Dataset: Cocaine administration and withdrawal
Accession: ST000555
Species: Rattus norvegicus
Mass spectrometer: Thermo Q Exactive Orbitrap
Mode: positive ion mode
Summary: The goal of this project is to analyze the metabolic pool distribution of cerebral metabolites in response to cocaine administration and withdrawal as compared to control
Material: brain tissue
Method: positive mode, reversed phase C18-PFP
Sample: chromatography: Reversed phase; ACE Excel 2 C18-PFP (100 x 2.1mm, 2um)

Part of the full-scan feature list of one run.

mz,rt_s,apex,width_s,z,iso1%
699.7,35,4.6e4,4,-,-
486.2,35,3.9e4,2,-,-
427.6,35,3.8e4,2,-,-
599.7,35,3.7e4,3,-,-
451.1,35,3.6e4,3,-,-
572.7,35,3.3e4,6,-,-
445.1,35,3.3e4,6,-,-
469.8,35,3.3e4,3,-,-
825.2,35,3.2e4,3,-,-
319.0,35,3.2e4,4,-,-
413.5,35,3.0e4,3,-,-
652.1,35,3.0e4,5,-,-
426.0,35,3.0e4,4,-,-
873.0,35,2.6e4,2,-,-
86.3,35,2.6e4,4,-,-
402.7,35,7.9e4,4,-,-
414.7,35,5.8e4,4,-,-
303.0,35,5.6e4,3,-,-
443.8,35,3.5e4,7,-,-
215.1,36,7.8e4,2,-,-
173.0,36,4.1e4,2,-,-
466.9,36,2.5e4,4,-,-
183.1,36,1.1e5,2,-,-
298.3,36,4.3e4,4,-,-
624.6,36,4.1e4,3,-,-
440.8,36,4.0e4,2,-,-
372.7,36,3.9e4,2,-,-
728.3,36,3.7e4,5,-,-
727.2,36,3.5e4,7,-,-
288.9,36,3.4e4,4,-,-
456.9,36,3.3e4,3,-,-
556.7,36,3.3e4,6,-,-
608.7,36,3.1e4,4,-,-
505.1,36,2.9e4,2,-,-
268.7,36,2.6e4,4,-,-
895.7,37,3.2e4,3,-,-
724.9,37,2.9e4,6,-,-
80.2,37,2.7e4,3,-,-
987.0,37,2.6e4,2,-,-
168.3,37,1.0e5,3,-,-
